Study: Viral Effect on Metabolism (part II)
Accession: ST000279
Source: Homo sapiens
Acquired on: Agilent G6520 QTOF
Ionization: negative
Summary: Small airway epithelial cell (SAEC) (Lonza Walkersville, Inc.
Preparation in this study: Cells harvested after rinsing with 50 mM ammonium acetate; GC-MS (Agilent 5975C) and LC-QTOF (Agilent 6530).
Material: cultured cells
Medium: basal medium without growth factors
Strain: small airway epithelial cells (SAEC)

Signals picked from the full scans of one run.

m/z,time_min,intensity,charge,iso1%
154.947,2.34,1.4e4,-,-
119.036,2.36,1.1e5,1,8
966.000,2.36,3.5e4,-,-
125.008,2.36,9.5e3,1,9
116.928,2.36,4.0e3,-,-
966.997,2.37,9.5e4,1,19
940.001,2.37,1.6e4,1,20
996.011,2.37,1.5e4,1,26
982.991,2.39,8.7e4,1,19
820.571,2.39,4.9e4,1,46
793.544,2.39,2.1e4,1,80
1033.987,2.39,1.5e4,-,-
955.971,2.39,1.2e4,1,22
807.593,2.39,7.0e3,-,-
253.217,2.39,6.8e3,1,16
671.464,2.39,5.5e3,-,-
832.602,2.39,4.6e3,-,-
758.566,2.39,4.2e3,-,-
697.481,2.39,4.1e3,-,-
730.538,2.39,4.0e3,1,46
673.479,2.39,3.5e3,-,-
790.554,2.41,3.7e4,1,48
816.573,2.41,2.7e4,1,49
844.602,2.41,2.1e4,1,52
764.543,2.41,1.8e4,1,52
776.571,2.41,1.4e4,1,51
235.181,2.41,1.3e4,-,-
788.544,2.41,8.7e3,1,54
802.578,2.41,5.7e3,-,-
616.469,2.41,5.1e3,1,40
842.588,2.41,4.8e3,-,-
737.533,2.41,3.9e3,-,-
814.561,2.41,3.7e3,1,52
761.578,2.42,3.0e4,-,-
233.154,2.42,2.3e4,1,20
482.326,2.42,7.2e3,1,36
759.566,2.42,5.6e3,-,-
736.525,2.42,3.8e3,-,-
264.160,2.44,2.4e4,-,-
253.074,2.46,5.8e3,-,-
134.047,2.47,5.0e3,-,-
750.542,2.49,2.0e4,1,48
752.557,2.49,2.0e4,1,48
766.537,2.49,1.0e4,1,49
748.527,2.51,1.6e4,1,49
768.551,2.51,1.0e4,1,44
764.524,2.51,4.3e3,1,58
724.526,2.52,3.5e4,1,44
722.511,2.52,2.1e4,1,49
728.556,2.52,1.1e4,-,-
720.496,2.52,3.5e3,1,47
742.537,2.54,4.8e4,1,45
714.507,2.54,4.0e4,1,44
726.541,2.54,2.9e4,1,42
740.521,2.54,1.5e4,1,48
696.495,2.54,9.1e3,1,48
700.527,2.56,7.6e4,1,42
716.521,2.56,3.1e4,1,40
698.511,2.56,2.9e4,1,41
712.492,2.56,4.6e3,1,55
688.490,2.59,1.4e4,1,43
686.476,2.59,8.2e3,1,45
672.495,2.61,3.1e4,1,39
729.559,2.69,5.1e3,-,-
388.153,2.76,5.5e3,1,30
506.288,2.79,6.4e3,1,29
823.547,2.81,9.9e3,1,48
825.561,2.81,8.3e3,1,45
827.574,2.81,3.5e3,1,40
821.533,2.82,8.9e3,1,45
819.520,2.82,4.5e3,1,57
489.277,2.82,4.5e3,1,35
799.547,2.84,6.6e4,1,45
797.532,2.84,5.9e4,1,49
795.516,2.84,2.7e4,1,48
793.501,2.86,6.4e3,1,53
773.533,2.87,2.4e5,1,45
771.517,2.87,1.1e5,1,43
769.501,2.87,2.8e4,1,47
767.486,2.89,6.5e3,-,-
745.501,2.91,1.1e5,1,43
749.525,2.91,1.2e4,-,-
741.473,2.91,3.5e3,-,-
743.487,2.92,3.0e4,1,45
280.983,2.92,4.0e3,-,-
719.485,2.94,2.9e4,1,42
721.498,2.94,1.0e4,-,-
473.281,2.94,6.5e3,1,37
530.319,2.94,3.9e3,-,-
717.471,2.96,1.6e4,1,47
464.313,2.96,1.6e4,-,-
421.225,2.99,6.8e4,1,23
480.307,3.01,1.4e4,1,28
462.297,3.01,1.1e4,1,34
502.291,3.01,8.9e3,1,34
381.231,3.01,4.1e3,1,26
337.212,3.02,5.2e3,1,29
321.210,3.02,4.3e3,1,23
747.516,3.04,8.7e4,1,43
465.304,3.04,4.3e4,1,30
478.292,3.04,3.1e4,1,27
436.282,3.04,2.9e4,1,25
307.194,3.06,4.3e3,1,21
500.276,3.07,6.4e3,-,-
476.277,3.07,5.0e3,1,27
397.226,3.09,4.1e3,1,23
293.178,3.11,1.6e4,1,17
247.048,3.11,6.0e3,1,14
353.200,3.12,7.2e3,1,17
452.276,3.12,6.6e3,-,-
309.174,3.14,9.5e3,-,-
248.973,3.16,1.9e4,1,5
450.262,3.16,1.0e4,1,27
279.163,3.17,3.7e3,-,-
339.199,3.22,7.0e3,-,-
265.147,3.24,3.2e4,1,15
250.145,3.26,1.3e4,-,-
230.987,3.26,4.4e3,-,-
393.373,3.26,3.7e3,1,29
367.356,3.27,5.6e3,1,27
325.183,3.29,2.6e4,1,21
365.341,3.36,4.2e3,1,32
311.167,3.37,2.5e4,1,21
217.030,3.37,1.6e4,-,-
180.991,3.37,3.6e3,-,-
367.105,3.41,8.6e4,1,15
413.127,3.41,3.7e3,1,26
215.033,3.42,4.1e4,-,-
366.108,3.42,2.1e4,-,-
271.084,3.42,3.7e3,-,-
398.117,3.47,3.5e3,-,-
130.087,3.51,1.8e5,1,7
297.150,3.51,1.5e4,1,22
134.047,3.52,2.3e5,1,8
909.545,3.52,4.5e3,1,54
311.294,3.52,3.9e3,-,-
310.147,3.54,2.3e4,-,-
915.594,3.54,7.3e3,1,57
913.579,3.56,6.3e3,1,61
209.070,3.57,5.8e3,-,-
911.562,3.59,4.5e3,1,53
887.565,3.62,3.3e5,1,49
309.279,3.62,3.7e3,-,-
885.549,3.64,1.0e5,1,51
871.566,3.64,5.8e3,1,57
249.023,3.66,9.9e3,1,21
883.533,3.67,1.3e4,1,49
873.579,3.67,8.9e3,1,54
269.147,3.67,5.7e3,-,-
283.264,3.71,4.7e5,1,19
845.553,3.71,1.4e4,1,48
847.566,3.71,9.8e3,-,-
298.140,3.71,6.2e3,-,-
509.348,3.71,4.7e3,1,33
379.250,3.71,3.8e3,1,27
863.563,3.72,1.0e5,1,42
849.575,3.72,3.6e3,1,47
861.549,3.74,2.0e5,1,46
859.534,3.74,1.2e5,1,50
328.227,3.74,7.9e3,-,-
857.517,3.76,2.1e4,1,45
59.015,3.76,1.6e4,1,4
161.045,3.76,1.2e4,-,-
463.325,3.76,6.1e3,1,30
131.034,3.76,3.7e3,-,-
179.056,3.77,1.2e5,1,8
89.025,3.77,3.0e4,1,5
113.024,3.77,1.4e4,-,-
71.014,3.77,5.6e3,-,-
848.571,3.77,4.6e3,-,-
296.135,3.79,2.1e5,1,13
101.025,3.79,6.0e3,-,-
835.533,3.81,1.6e5,1,44
281.248,3.81,4.5e4,1,20
821.552,3.81,1.0e4,1,44
269.248,3.81,7.8e3,1,20
819.537,3.81,7.0e3,1,50
210.074,3.81,6.6e3,-,-
143.035,3.81,6.3e3,-,-
547.167,3.81,4.0e3,1,26
166.051,3.81,3.7e3,-,-
833.518,3.82,1.1e5,1,47
831.502,3.82,1.5e4,1,47
283.030,3.84,3.8e3,-,-
279.232,3.86,6.8e3,1,26
793.522,3.87,7.5e3,1,45
399.113,3.89,1.4e4,1,20
807.502,3.91,6.5e4,1,46
198.075,3.91,9.2e3,-,-
481.318,3.91,5.0e3,1,33
255.233,3.92,4.0e5,1,16
805.486,3.92,1.3e4,1,50
351.221,3.92,3.8e3,1,28
535.302,3.96,3.9e3,1,37
216.036,3.96,3.6e3,-,-
779.469,3.97,4.4e3,1,46
253.217,3.99,1.7e4,1,19
297.243,3.99,1.2e4,-,-
241.217,4.04,9.5e3,1,21
509.287,4.06,1.9e4,1,28
1040.038,4.09,8.4e3,1,27
507.272,4.11,4.4e3,1,38
227.202,4.16,2.4e4,1,15
336.250,4.16,6.4e3,-,-
117.075,4.22,1.4e5,-,-
193.054,4.22,1.5e4,1,15
225.186,4.22,3.6e3,1,25
211.065,4.24,4.6e3,-,-
295.125,4.24,3.8e3,-,-
269.214,4.26,6.5e3,1,23
255.132,4.27,5.4e4,-,-
342.158,4.27,4.3e4,1,20
118.077,4.27,1.5e4,-,-
116.072,4.29,2.5e6,-,-
328.143,4.29,7.6e4,1,18
314.104,4.29,8.0e3,-,-
271.105,4.31,1.9e4,-,-
249.033,4.31,7.8e3,-,-
234.042,4.31,6.4e3,-,-
156.064,4.32,1.2e4,1,10
299.258,4.34,7.1e3,-,-
481.257,4.34,4.0e3,1,35
256.135,4.36,7.1e3,-,-
176.045,4.46,2.1e4,-,-
247.045,4.46,1.7e4,1,15
346.129,4.46,3.9e3,-,-
318.118,4.47,5.0e3,1,21
253.020,4.47,4.0e3,-,-
199.170,4.49,8.2e3,1,16
175.043,4.52,1.7e5,-,-
244.138,4.54,4.8e3,1,17
433.329,4.59,9.9e3,1,33
207.069,4.61,1.0e5,1,14
177.042,4.64,8.2e3,-,-
239.077,4.76,1.0e4,-,-
201.038,4.79,6.4e3,-,-
230.989,4.79,3.8e3,-,-
171.139,4.81,9.8e3,-,-
274.054,4.82,4.1e3,-,-
164.072,4.86,3.7e4,1,11
253.073,4.86,4.8e3,1,21
114.056,4.87,3.4e4,-,-
253.122,4.87,7.5e3,1,26
285.045,4.87,5.0e3,-,-
285.100,4.91,1.8e4,-,-
148.044,4.94,1.8e4,-,-
1153.715,4.94,3.8e3,-,-
203.083,5.06,9.4e4,-,-
1152.709,5.07,6.2e3,-,-
157.123,5.09,3.4e4,1,11
225.070,5.09,9.2e3,-,-
415.153,5.09,4.6e3,-,-
127.051,5.12,4.7e3,-,-
241.039,5.12,3.8e3,-,-
1151.705,5.14,9.1e3,-,-
204.085,5.16,1.3e4,-,-
138.020,5.17,7.3e3,1,9
143.107,5.34,5.0e3,-,-
129.056,5.37,8.6e3,1,14
599.319,5.44,1.5e4,1,30
870.620,5.52,3.6e3,1,53
844.603,5.54,4.9e3,1,50
230.989,5.57,3.7e3,-,-
843.593,5.59,5.5e3,-,-
840.574,5.62,1.2e4,1,50
233.045,5.62,9.8e3,-,-
842.589,5.64,1.1e4,-,-
838.558,5.64,9.1e3,1,45
836.541,5.67,6.4e3,1,49
834.526,5.72,3.8e3,1,52
814.557,5.76,1.9e4,1,45
812.543,5.77,3.2e4,1,50
225.079,5.79,3.6e3,-,-
810.526,5.82,1.5e4,1,51
788.543,5.97,1.2e5,1,44
808.509,6.01,5.5e3,1,51
785.514,6.02,4.7e3,-,-
786.528,6.06,7.3e4,1,48
784.511,6.07,9.5e3,-,-
61.989,6.14,6.7e3,-,-
746.531,6.14,4.5e3,1,48
760.512,6.24,1.0e5,1,44
782.493,6.24,7.6e3,1,43
758.496,6.27,3.1e4,1,43
253.074,6.34,4.8e3,-,-
718.501,6.34,4.4e3,-,-
732.481,6.46,2.2e4,1,45
172.958,6.46,1.0e4,-,-
248.972,6.47,1.5e4,-,-
164.036,6.59,3.8e3,-,-
154.947,6.67,6.6e3,-,-
249.030,6.74,7.5e3,-,-
202.051,6.77,3.6e3,-,-
247.047,6.81,1.5e4,1,16
180.066,7.01,1.5e4,-,-
118.051,7.07,1.1e4,-,-
343.093,7.24,6.5e3,1,30
124.007,7.29,7.3e3,-,-
329.086,7.42,2.8e4,-,-
330.095,7.42,4.1e3,-,-
145.062,7.44,8.5e5,1,6
127.051,7.44,7.3e4,-,-
128.037,7.46,2.5e4,-,-
109.041,7.46,7.3e3,-,-
357.132,7.56,1.7e4,-,-
230.987,7.69,3.7e3,-,-
358.134,7.74,3.9e3,-,-
497.136,7.76,9.3e3,-,-
183.017,7.86,7.8e3,-,-
1176.236,7.87,7.8e3,1,36
351.070,7.87,4.6e3,-,-
1034.989,7.87,3.6e3,-,-
665.187,7.94,3.9e3,-,-
286.101,8.01,5.3e3,-,-
313.112,8.04,1.3e5,1,13
481.162,8.06,2.1e4,1,20
335.094,8.06,1.0e4,-,-
649.214,8.07,5.2e3,-,-
121.029,8.11,4.2e3,1,13
167.043,8.14,3.5e4,-,-
539.121,8.21,4.7e3,1,21
371.070,8.24,1.3e4,1,16
387.044,8.24,4.4e3,-,-
373.067,8.31,4.5e3,-,-
218.994,8.32,4.0e3,-,-
203.020,8.44,5.1e4,-,-
429.028,8.44,6.2e3,-,-
431.022,8.46,4.3e3,-,-
205.018,8.47,1.6e4,-,-
227.065,8.51,1.0e4,-,-
322.112,8.51,4.1e3,-,-
204.023,8.52,4.1e3,-,-
260.978,8.54,7.6e3,1,7
154.062,8.59,8.8e4,-,-
320.934,8.59,3.8e3,-,-
318.937,8.64,3.9e3,-,-
378.892,8.64,3.5e3,-,-
94.925,8.71,3.9e3,-,-
92.928,8.76,6.2e3,-,-
214.038,8.76,4.0e3,-,-
155.064,8.77,8.5e3,-,-
274.051,8.77,5.3e3,-,-
195.810,8.79,3.5e3,-,-
247.041,8.81,3.2e4,1,15
263.051,8.82,4.2e3,1,19
261.058,8.84,1.0e4,-,-
212.020,8.84,9.8e3,-,-
197.807,8.84,4.3e3,-,-
263.054,8.86,4.2e3,1,19
160.842,8.89,3.7e3,-,-
311.024,9.02,4.8e3,-,-
392.160,9.19,1.4e4,1,20
414.142,9.19,7.0e3,-,-
131.046,9.41,7.8e3,-,-
218.103,9.49,6.9e3,-,-
411.201,9.54,5.1e3,1,24
472.919,9.56,5.8e3,-,-
649.300,9.56,4.9e3,-,-
528.879,9.56,3.8e3,-,-
355.005,9.61,2.6e4,-,-
296.052,9.64,2.7e4,-,-
131.081,9.64,4.5e3,-,-
173.104,9.66,1.9e4,1,9
955.971,9.66,9.2e3,1,21
354.010,9.66,4.4e3,-,-
410.966,9.67,1.6e4,-,-
298.049,9.67,1.1e4,-,-
468.924,9.67,8.0e3,-,-
614.090,9.67,6.7e3,-,-
357.005,9.67,5.8e3,1,13
615.085,9.69,2.2e4,1,23
299.048,9.69,5.7e3,-,-
470.921,9.71,1.0e4,1,13
729.004,9.71,5.6e3,1,23
558.129,9.71,5.2e3,-,-
788.960,9.71,4.2e3,-,-
297.047,9.72,1.0e5,-,-
353.007,9.72,3.6e4,-,-
613.087,9.72,2.9e4,-,-
412.963,9.72,1.6e4,-,-
671.046,9.72,1.3e4,-,-
295.050,9.74,2.7e5,-,-
673.043,9.74,1.5e4,-,-
556.132,9.74,1.2e4,-,-
931.127,9.74,6.3e3,1,35
675.040,9.74,6.1e3,1,27
414.961,9.74,6.0e3,-,-
732.999,9.74,4.5e3,-,-
557.126,9.76,2.4e4,-,-
731.002,9.76,7.7e3,-,-
116.972,9.76,5.4e3,-,-
991.084,9.76,4.7e3,-,-
1193.207,9.77,3.6e3,-,-
555.129,9.79,5.4e4,-,-
818.210,9.79,4.8e3,-,-
877.164,9.82,3.7e3,1,31
815.210,9.84,2.8e4,1,33
873.169,9.84,1.3e4,1,32
187.042,9.84,8.4e3,-,-
933.125,9.84,7.1e3,-,-
